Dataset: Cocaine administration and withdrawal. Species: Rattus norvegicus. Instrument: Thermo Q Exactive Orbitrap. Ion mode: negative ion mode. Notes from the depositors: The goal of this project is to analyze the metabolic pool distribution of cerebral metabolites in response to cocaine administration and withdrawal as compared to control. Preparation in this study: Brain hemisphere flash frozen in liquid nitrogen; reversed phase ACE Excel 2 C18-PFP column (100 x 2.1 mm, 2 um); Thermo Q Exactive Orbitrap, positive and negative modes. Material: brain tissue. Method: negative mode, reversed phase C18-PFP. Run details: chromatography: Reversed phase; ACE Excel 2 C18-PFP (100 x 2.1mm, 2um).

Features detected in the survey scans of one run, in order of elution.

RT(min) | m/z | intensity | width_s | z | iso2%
0.61 | 111.2 | 2.0e4 | 3 | - | -
0.61 | 895.8 | 1.9e4 | 1 | - | -
0.61 | 636.0 | 1.9e4 | 2 | - | -
0.61 | 589.0 | 1.6e4 | 2 | - | -
0.61 | 937.9 | 1.5e4 | 1 | - | -
0.61 | 127.1 | 1.4e4 | 2 | - | -
0.61 | 203.1 | 1.3e4 | 2 | - | -
0.61 | 681.1 | 1.2e4 | 3 | - | -
0.61 | 943.9 | 1.2e4 | 2 | - | -
0.61 | 874.1 | 1.1e4 | 2 | 1 | -
0.61 | 929.8 | 9.6e3 | 2 | - | -
0.61 | 848.6 | 9.2e3 | 2 | - | -
0.61 | 581.0 | 8.7e3 | 2 | - | -
0.61 | 612.1 | 7.2e3 | 2 | - | -
0.61 | 423.1 | 6.9e3 | 1 | - | -
0.61 | 235.0 | 6.0e3 | 2 | - | -
0.62 | 830.0 | 4.3e4 | 3 | - | -
0.62 | 515.8 | 4.1e4 | 2 | - | -
0.62 | 839.9 | 3.7e4 | 4 | 1 | -
0.62 | 463.2 | 3.4e4 | 2 | - | -
0.62 | 980.8 | 3.3e4 | 2 | - | -
0.62 | 976.8 | 3.3e4 | 1 | - | -
0.62 | 193.1 | 3.1e4 | 2 | - | -
0.62 | 475.7 | 3.0e4 | 6 | - | -
0.62 | 801.8 | 2.9e4 | 2 | - | -
0.62 | 787.2 | 2.9e4 | 2 | - | -
0.62 | 581.9 | 2.8e4 | 2 | - | -
0.62 | 659.0 | 2.8e4 | 2 | - | -
0.62 | 666.8 | 2.8e4 | 3 | - | -
0.62 | 660.9 | 2.6e4 | 2 | - | -
0.62 | 983.0 | 2.4e4 | 6 | - | -
0.62 | 841.9 | 2.3e4 | 2 | - | -
0.62 | 845.9 | 1.8e4 | 2 | - | -
0.62 | 798.0 | 1.7e4 | 3 | - | -
0.62 | 905.1 | 1.6e4 | 2 | - | -
0.62 | 160.1 | 1.6e4 | 2 | - | -
0.62 | 478.0 | 1.5e4 | 5 | - | -
0.62 | 575.9 | 1.5e4 | 6 | - | -
0.62 | 228.1 | 1.3e4 | 2 | - | -
0.62 | 990.0 | 1.0e4 | 2 | - | -
0.62 | 178.1 | 8.5e3 | 2 | - | -
0.62 | 947.2 | 6.7e3 | 2 | - | -
0.62 | 190.1 | 6.7e3 | 3 | - | -
0.62 | 613.1 | 6.5e3 | 2 | - | -
0.62 | 816.9 | 5.6e3 | 2 | - | -
0.63 | 400.9 | 4.3e4 | 2 | - | -
0.63 | 871.9 | 4.0e4 | 2 | - | -
0.63 | 724.8 | 3.5e4 | 3 | - | -
0.63 | 730.8 | 2.6e4 | 5 | - | -
0.63 | 914.0 | 2.6e4 | 1 | - | -
0.63 | 484.0 | 2.3e4 | 2 | - | -
0.63 | 403.1 | 1.8e4 | 2 | - | -
0.63 | 747.9 | 1.7e4 | 3 | - | -
0.63 | 436.9 | 1.5e4 | 2 | - | -
0.63 | 797.3 | 1.5e4 | 1 | - | -
0.63 | 295.0 | 1.4e4 | 4 | - | -
0.63 | 909.9 | 1.3e4 | 5 | - | -
0.63 | 934.7 | 1.2e4 | 2 | - | -
0.63 | 916.1 | 1.1e4 | 2 | - | -
0.63 | 688.8 | 3.5e4 | 5 | - | -
0.63 | 447.8 | 2.7e4 | 3 | - | -
0.63 | 201.1 | 2.2e4 | 2 | - | -
0.64 | 449.0 | 2.9e4 | 3 | - | -
0.64 | 182.1 | 2.4e4 | 4 | - | -
0.64 | 327.9 | 2.3e4 | 4 | - | -
0.64 | 232.1 | 1.3e4 | 4 | - | -
0.65 | 271.1 | 4.1e4 | 2 | - | -
0.65 | 208.0 | 3.9e4 | 5 | - | -
0.65 | 413.0 | 3.1e4 | 2 | - | -
0.65 | 309.1 | 2.8e4 | 3 | - | -
0.65 | 689.3 | 2.8e4 | 5 | - | -
0.65 | 482.9 | 2.3e4 | 5 | - | -
0.65 | 355.1 | 2.3e4 | 5 | - | -
0.65 | 445.1 | 2.0e4 | 3 | - | -
0.65 | 866.0 | 2.0e4 | 3 | - | -
0.65 | 303.1 | 1.9e4 | 6 | - | -
0.65 | 198.0 | 1.9e4 | 2 | - | -
0.65 | 428.1 | 1.8e4 | 4 | - | -
0.65 | 466.0 | 1.8e4 | 4 | - | -
0.65 | 449.8 | 1.8e4 | 2 | - | -
0.65 | 207.0 | 1.4e4 | 4 | - | -
0.65 | 429.8 | 4.2e4 | 2 | - | -
0.65 | 251.0 | 4.0e4 | 4 | - | -
0.65 | 329.9 | 3.9e4 | 3 | - | -
0.65 | 382.9 | 3.4e4 | 2 | - | -
0.65 | 291.2 | 3.3e4 | 2 | - | -
0.65 | 288.9 | 3.2e4 | 2 | 1 | -
0.65 | 529.7 | 3.2e4 | 2 | - | -
0.65 | 727.0 | 3.2e4 | 5 | - | -
0.65 | 644.2 | 3.1e4 | 1 | - | -
0.65 | 314.0 | 3.1e4 | 2 | - | -
0.65 | 513.8 | 3.1e4 | 3 | - | -
0.65 | 451.8 | 3.0e4 | 2 | - | -
0.65 | 535.0 | 3.0e4 | 2 | - | -
0.65 | 642.9 | 3.0e4 | 3 | - | -
0.65 | 641.7 | 3.0e4 | 3 | - | -
0.65 | 456.8 | 2.9e4 | 2 | - | -
0.65 | 915.4 | 2.9e4 | 3 | - | -
0.65 | 420.1 | 2.9e4 | 3 | - | -
0.65 | 752.9 | 2.9e4 | 3 | - | -
0.65 | 841.1 | 2.8e4 | 3 | - | -
0.65 | 741.8 | 2.8e4 | 2 | 1 | -
0.65 | 664.8 | 2.7e4 | 3 | - | -
0.65 | 837.6 | 2.7e4 | 3 | - | -
0.65 | 984.3 | 2.6e4 | 4 | - | -
0.65 | 457.8 | 2.6e4 | 3 | - | -
0.65 | 578.0 | 2.6e4 | 3 | - | -
0.65 | 428.9 | 2.5e4 | 3 | - | -
0.65 | 507.9 | 2.5e4 | 5 | - | -
0.65 | 804.8 | 2.5e4 | 3 | - | -
0.65 | 205.0 | 2.5e4 | 2 | - | -
0.65 | 847.1 | 2.5e4 | 3 | 1 | -
0.65 | 788.9 | 2.4e4 | 3 | - | -
0.65 | 730.1 | 2.4e4 | 5 | - | -
0.65 | 863.9 | 2.4e4 | 3 | - | -
0.65 | 945.6 | 2.4e4 | 3 | - | -
0.65 | 795.7 | 2.4e4 | 3 | - | -
0.65 | 930.0 | 2.3e4 | 3 | 1 | -
0.65 | 786.1 | 2.3e4 | 2 | - | -
0.65 | 557.7 | 2.3e4 | 1 | - | -
0.65 | 957.9 | 2.3e4 | 3 | - | -
0.65 | 728.9 | 2.2e4 | 3 | - | -
0.65 | 683.5 | 2.2e4 | 4 | - | -
0.65 | 691.9 | 2.2e4 | 2 | - | -
0.65 | 819.0 | 2.2e4 | 2 | 1 | -
0.65 | 808.9 | 2.1e4 | 4 | - | -
0.65 | 320.0 | 2.1e4 | 4 | - | -
0.65 | 272.0 | 2.1e4 | 2 | - | -
0.65 | 614.0 | 2.1e4 | 3 | - | -
0.65 | 744.6 | 2.0e4 | 2 | - | -
0.65 | 324.0 | 2.0e4 | 2 | - | -
0.65 | 544.9 | 2.0e4 | 5 | - | -
0.65 | 883.9 | 2.0e4 | 4 | - | -
0.65 | 770.9 | 2.0e4 | 2 | - | -
0.65 | 674.8 | 2.0e4 | 3 | - | -
0.65 | 912.6 | 2.0e4 | 4 | - | -
0.65 | 476.9 | 2.0e4 | 5 | - | -
0.65 | 850.0 | 1.9e4 | 5 | - | -
0.65 | 444.0 | 1.9e4 | 3 | - | -
0.65 | 631.2 | 1.8e4 | 4 | - | -
0.65 | 273.0 | 1.8e4 | 4 | - | -
0.65 | 467.9 | 1.8e4 | 3 | - | -
0.65 | 543.9 | 1.7e4 | 3 | - | -
0.65 | 583.9 | 1.7e4 | 4 | - | -
0.65 | 715.9 | 1.7e4 | 3 | - | -
0.65 | 689.9 | 1.7e4 | 5 | - | -
0.65 | 502.9 | 1.7e4 | 3 | - | -
0.65 | 528.8 | 1.7e4 | 2 | - | -
0.65 | 568.8 | 1.6e4 | 4 | - | -
0.65 | 778.7 | 1.6e4 | 4 | - | -
0.65 | 414.9 | 1.5e4 | 4 | - | -
0.65 | 736.8 | 1.5e4 | 3 | - | -
0.65 | 738.9 | 1.5e4 | 3 | - | -
0.65 | 200.2 | 1.5e4 | 4 | - | -
0.65 | 964.8 | 1.4e4 | 4 | - | -
0.65 | 226.1 | 1.4e4 | 6 | - | -
0.65 | 391.9 | 1.3e4 | 2 | - | -
0.65 | 587.0 | 1.2e4 | 4 | - | -
0.65 | 265.1 | 1.1e4 | 3 | - | -
0.66 | 488.8 | 4.1e4 | 2 | 1 | -
0.66 | 389.0 | 3.9e4 | 3 | - | -
0.66 | 918.8 | 3.7e4 | 3 | 1 | -
0.66 | 504.3 | 3.6e4 | 2 | - | -
0.66 | 946.8 | 3.5e4 | 1 | 1 | -
0.66 | 625.9 | 3.1e4 | 2 | 1 | -
0.66 | 905.8 | 3.1e4 | 4 | - | -
0.66 | 618.9 | 3.1e4 | 3 | - | -
0.66 | 487.9 | 3.0e4 | 3 | - | -
0.66 | 932.9 | 3.0e4 | 3 | - | -
0.66 | 549.8 | 2.9e4 | 3 | - | -
0.66 | 497.9 | 2.8e4 | 3 | - | -
0.66 | 706.9 | 2.8e4 | 2 | - | -
0.66 | 719.9 | 2.8e4 | 3 | - | -
0.66 | 822.4 | 2.8e4 | 3 | 1 | -
0.66 | 716.8 | 2.8e4 | 3 | 1 | -
0.66 | 961.7 | 2.7e4 | 4 | - | -
0.66 | 422.0 | 2.6e4 | 3 | - | -
0.66 | 694.9 | 2.6e4 | 4 | - | -
0.66 | 859.8 | 2.6e4 | 2 | - | -
0.66 | 815.7 | 2.6e4 | 2 | - | -
0.66 | 603.9 | 2.5e4 | 3 | - | -
0.66 | 453.9 | 2.5e4 | 3 | - | -
0.66 | 458.9 | 2.5e4 | 3 | - | -
0.66 | 774.8 | 2.5e4 | 4 | - | -
0.66 | 731.9 | 2.5e4 | 3 | - | -
0.66 | 542.9 | 2.4e4 | 4 | - | -
0.66 | 860.9 | 2.4e4 | 3 | - | -
0.66 | 939.3 | 2.4e4 | 3 | - | -
0.66 | 526.0 | 2.4e4 | 4 | - | -
0.66 | 682.9 | 2.3e4 | 4 | - | -
0.66 | 772.8 | 2.3e4 | 3 | - | -
0.66 | 959.0 | 2.3e4 | 3 | - | -
0.66 | 766.8 | 2.3e4 | 3 | 1 | -
0.66 | 838.2 | 2.3e4 | 3 | - | -
0.66 | 523.9 | 2.3e4 | 3 | - | -
0.66 | 720.9 | 2.3e4 | 4 | 1 | -
0.66 | 516.9 | 2.2e4 | 2 | - | -
0.66 | 482.1 | 2.2e4 | 4 | - | -
0.66 | 631.9 | 2.2e4 | 3 | - | -
0.66 | 288.1 | 2.2e4 | 3 | - | -
0.66 | 980.4 | 2.1e4 | 3 | - | -
0.66 | 759.8 | 2.1e4 | 3 | - | -
0.66 | 494.9 | 2.1e4 | 3 | - | -
0.66 | 769.7 | 2.1e4 | 3 | - | -
0.66 | 199.0 | 2.0e4 | 4 | - | -
0.66 | 535.7 | 2.0e4 | 3 | - | -
0.66 | 684.9 | 2.0e4 | 2 | - | -
0.66 | 521.9 | 1.9e4 | 4 | - | -
0.66 | 580.8 | 1.9e4 | 2 | - | -
0.66 | 499.9 | 1.9e4 | 3 | - | -
0.66 | 547.0 | 1.9e4 | 5 | - | -
0.66 | 532.9 | 1.9e4 | 4 | - | -
0.66 | 466.9 | 1.9e4 | 4 | - | -
0.66 | 780.9 | 1.8e4 | 3 | - | -
0.66 | 686.9 | 1.8e4 | 2 | - | -
0.66 | 662.9 | 1.8e4 | 5 | - | -
0.66 | 567.1 | 1.8e4 | 4 | - | -
0.66 | 563.9 | 1.8e4 | 4 | - | -
0.66 | 514.8 | 1.8e4 | 2 | - | -
0.66 | 791.9 | 1.8e4 | 4 | - | -
0.66 | 713.9 | 1.8e4 | 4 | - | -
0.66 | 417.1 | 1.7e4 | 5 | - | -
0.66 | 877.9 | 1.7e4 | 5 | - | -
0.66 | 668.7 | 1.7e4 | 2 | - | -
0.66 | 657.7 | 1.7e4 | 4 | - | -
0.66 | 633.9 | 1.6e4 | 3 | - | -
0.66 | 465.0 | 1.6e4 | 6 | - | -
0.66 | 935.2 | 1.6e4 | 4 | - | -
0.66 | 875.8 | 1.6e4 | 4 | - | -
0.66 | 556.9 | 1.6e4 | 4 | - | -
0.66 | 590.8 | 1.6e4 | 5 | - | -
0.66 | 722.2 | 1.6e4 | 4 | - | -
0.66 | 439.0 | 1.5e4 | 4 | - | -
0.66 | 536.7 | 1.5e4 | 3 | - | -
0.66 | 700.8 | 1.5e4 | 4 | - | -
0.66 | 747.3 | 1.5e4 | 5 | - | -
0.66 | 670.6 | 1.5e4 | 3 | - | -
0.66 | 851.9 | 1.5e4 | 5 | - | -
0.66 | 568.0 | 1.5e4 | 5 | - | -
0.66 | 639.9 | 1.4e4 | 4 | - | -
0.67 | 284.2 | 4.2e4 | 3 | - | -
0.67 | 311.0 | 3.8e4 | 3 | - | -
0.67 | 252.1 | 3.7e4 | 3 | - | -
0.67 | 825.5 | 3.7e4 | 2 | 1 | -
0.67 | 200.9 | 3.3e4 | 2 | - | -
0.67 | 867.8 | 3.2e4 | 5 | 1 | -
0.67 | 472.8 | 3.1e4 | 3 | - | -
0.67 | 594.7 | 3.1e4 | 3 | - | -
0.67 | 520.0 | 3.1e4 | 6 | - | -
0.67 | 422.9 | 3.0e4 | 2 | 1 | -
0.67 | 362.9 | 2.9e4 | 3 | - | -
0.67 | 914.7 | 2.8e4 | 3 | - | -
0.67 | 866.6 | 2.8e4 | 4 | - | -
0.67 | 783.0 | 2.7e4 | 2 | - | -
0.67 | 441.9 | 2.6e4 | 4 | - | -
0.67 | 834.8 | 2.6e4 | 3 | - | -
0.67 | 623.9 | 2.5e4 | 6 | - | -
0.67 | 370.9 | 2.5e4 | 4 | - | -
0.67 | 940.5 | 2.4e4 | 3 | - | -
0.67 | 982.5 | 2.3e4 | 3 | - | -
0.67 | 313.1 | 2.3e4 | 4 | - | -
0.67 | 975.8 | 2.3e4 | 5 | - | -
0.67 | 832.6 | 2.3e4 | 2 | - | -
0.67 | 992.0 | 2.2e4 | 3 | - | -
0.67 | 925.0 | 2.2e4 | 3 | - | -
0.67 | 450.8 | 2.2e4 | 3 | - | -
0.67 | 884.8 | 2.2e4 | 3 | - | -
0.67 | 435.2 | 2.2e4 | 4 | - | -
0.67 | 861.9 | 2.2e4 | 3 | - | -
0.67 | 892.4 | 2.2e4 | 5 | - | -
0.67 | 573.9 | 2.1e4 | 3 | - | -
0.67 | 550.9 | 2.1e4 | 2 | - | -
0.67 | 818.6 | 2.1e4 | 3 | 1 | -
0.67 | 595.8 | 2.0e4 | 2 | - | -
0.67 | 809.8 | 2.0e4 | 5 | - | -
0.67 | 862.9 | 2.0e4 | 3 | - | -
0.67 | 275.0 | 2.0e4 | 3 | - | -
0.67 | 781.9 | 2.0e4 | 5 | - | -
0.67 | 651.0 | 2.0e4 | 3 | - | -
0.67 | 407.0 | 1.9e4 | 3 | - | -
0.67 | 936.0 | 1.9e4 | 2 | - | -
0.67 | 754.6 | 1.9e4 | 3 | - | -
0.67 | 652.0 | 1.9e4 | 4 | - | -
0.67 | 560.9 | 1.9e4 | 4 | - | -
0.67 | 831.0 | 1.9e4 | 4 | - | -
0.67 | 900.9 | 1.8e4 | 2 | - | -
0.67 | 923.7 | 1.8e4 | 3 | - | -
0.67 | 409.0 | 1.8e4 | 3 | - | -
0.67 | 765.8 | 1.8e4 | 4 | - | -
0.67 | 569.8 | 1.8e4 | 4 | - | -
0.67 | 699.8 | 1.7e4 | 4 | - | -
0.67 | 977.9 | 1.7e4 | 4 | - | -
0.67 | 768.9 | 1.7e4 | 5 | - | -
0.67 | 426.1 | 1.7e4 | 6 | - | -
0.67 | 506.4 | 1.6e4 | 2 | - | -
0.67 | 512.0 | 1.6e4 | 4 | - | -
0.67 | 554.0 | 1.6e4 | 4 | - | -
0.67 | 585.8 | 1.6e4 | 3 | - | -
0.67 | 338.0 | 1.5e4 | 4 | - | -
0.67 | 526.9 | 1.5e4 | 3 | - | -
0.67 | 994.0 | 1.5e4 | 4 | - | -
0.67 | 956.6 | 1.5e4 | 4 | - | -
0.67 | 685.7 | 1.5e4 | 4 | - | -
0.67 | 416.0 | 1.5e4 | 2 | - | -
0.67 | 418.0 | 1.4e4 | 4 | - | -
0.67 | 480.1 | 1.4e4 | 3 | - | -
0.67 | 574.8 | 1.4e4 | 2 | - | -
0.67 | 312.2 | 1.4e4 | 3 | - | -
0.67 | 202.1 | 1.4e4 | 4 | - | -
0.67 | 352.8 | 1.4e4 | 4 | - | -
0.67 | 678.1 | 1.3e4 | 3 | - | -
0.67 | 582.9 | 1.3e4 | 6 | - | -
0.67 | 640.9 | 1.1e4 | 4 | - | -
0.67 | 461.9 | 9.4e3 | 6 | - | -
0.68 | 395.0 | 3.8e4 | 2 | - | -
0.68 | 411.0 | 3.6e4 | 2 | - | -
0.68 | 370.1 | 3.0e4 | 3 | - | -
0.68 | 517.9 | 2.8e4 | 3 | - | -
0.68 | 925.9 | 2.8e4 | 3 | - | -
0.68 | 558.2 | 2.8e4 | 3 | - | -
0.68 | 409.9 | 2.8e4 | 4 | - | -
0.68 | 492.8 | 2.7e4 | 3 | - | -
0.68 | 393.0 | 2.5e4 | 4 | - | -
0.68 | 711.8 | 2.5e4 | 3 | - | -
0.68 | 807.8 | 2.4e4 | 3 | - | -
0.68 | 922.0 | 2.3e4 | 3 | - | -
0.68 | 710.7 | 2.3e4 | 3 | - | -
0.68 | 503.8 | 2.3e4 | 6 | - | -
0.68 | 217.1 | 2.3e4 | 4 | - | -
0.68 | 147.1 | 2.3e4 | 2 | - | -
0.68 | 903.4 | 2.2e4 | 4 | - | -
0.68 | 954.7 | 2.2e4 | 4 | - | -
0.68 | 587.9 | 2.0e4 | 5 | - | -
0.68 | 629.8 | 2.0e4 | 2 | - | -
0.68 | 628.8 | 2.0e4 | 3 | - | -
0.68 | 950.8 | 1.9e4 | 3 | - | -
0.68 | 998.7 | 1.9e4 | 4 | - | -
0.68 | 433.9 | 1.9e4 | 4 | - | -
0.68 | 746.2 | 1.8e4 | 4 | - | -
0.68 | 612.9 | 1.8e4 | 4 | - | -
0.68 | 938.6 | 1.8e4 | 2 | - | -
0.68 | 589.9 | 1.8e4 | 4 | - | -
0.68 | 239.0 | 1.8e4 | 2 | - | -
0.68 | 929.5 | 1.7e4 | 4 | 1 | -
0.68 | 525.0 | 1.7e4 | 5 | - | -
0.68 | 445.9 | 1.7e4 | 4 | - | -
0.68 | 887.9 | 1.7e4 | 5 | - | -
0.68 | 554.8 | 1.6e4 | 3 | - | -
0.68 | 814.6 | 1.6e4 | 5 | - | -
0.68 | 820.6 | 1.6e4 | 4 | - | -
0.68 | 907.9 | 1.6e4 | 6 | - | -
0.68 | 966.9 | 1.6e4 | 3 | - | -
0.68 | 761.6 | 1.5e4 | 3 | - | -
0.68 | 440.1 | 1.4e4 | 4 | - | -
0.68 | 878.4 | 1.3e4 | 2 | - | -
0.68 | 703.9 | 1.1e4 | 3 | - | -
0.68 | 331.1 | 4.2e4 | 3 | - | -
0.68 | 123.1 | 3.9e4 | 3 | - | -
0.68 | 269.0 | 3.6e4 | 2 | - | -
0.68 | 406.0 | 2.8e4 | 3 | - | -
0.68 | 611.9 | 2.7e4 | 2 | - | -
0.68 | 362.0 | 2.4e4 | 4 | - | -
0.68 | 621.9 | 2.4e4 | 4 | - | -
0.68 | 116.0 | 2.4e4 | 2 | - | -
0.68 | 622.8 | 2.4e4 | 3 | - | -
0.68 | 285.0 | 2.2e4 | 3 | - | -
0.68 | 177.1 | 2.1e4 | 2 | - | -
0.68 | 473.8 | 2.0e4 | 4 | - | -
0.68 | 891.8 | 2.0e4 | 6 | - | -
0.68 | 237.0 | 1.9e4 | 5 | - | -
0.68 | 521.1 | 1.9e4 | 4 | - | -
0.68 | 399.8 | 1.9e4 | 2 | - | -
0.68 | 386.9 | 1.8e4 | 4 | - | -
0.68 | 153.1 | 1.8e4 | 4 | - | -
0.68 | 538.8 | 1.8e4 | 7 | - | -
0.68 | 310.1 | 1.8e4 | 5 | - | -
0.68 | 257.1 | 1.3e4 | 2 | - | -
0.68 | 986.9 | 1.2e4 | 2 | - | -
0.69 | 443.0 | 3.5e4 | 2 | - | -
0.69 | 321.0 | 2.9e4 | 3 | - | -
0.69 | 270.0 | 2.9e4 | 3 | - | -
0.69 | 599.0 | 2.4e4 | 2 | - | -
0.69 | 865.0 | 2.3e4 | 4 | - | -
0.69 | 414.2 | 2.3e4 | 2 | - | -
0.69 | 364.2 | 2.3e4 | 4 | - | -
0.69 | 615.0 | 2.0e4 | 4 | - | -
0.69 | 277.0 | 2.0e4 | 2 | - | -
0.69 | 232.1 | 2.0e4 | 2 | - | -
0.69 | 148.1 | 1.9e4 | 2 | - | -
0.69 | 695.4 | 1.6e4 | 2 | - | -
0.69 | 594.0 | 1.5e4 | 3 | - | -
0.69 | 860.2 | 1.2e4 | 1 | - | -
0.69 | 850.5 | 1.2e4 | 3 | - | -
0.69 | 596.9 | 1.2e4 | 4 | - | -
0.69 | 853.8 | 1.2e4 | 2 | - | -
0.69 | 249.1 | 1.1e4 | 2 | - | -
0.70 | 175.0 | 3.7e4 | 2 | - | -
0.70 | 228.0 | 3.5e4 | 2 | - | -
0.70 | 278.4 | 3.4e4 | 4 | - | -
0.70 | 339.0 | 3.0e4 | 2 | - | -
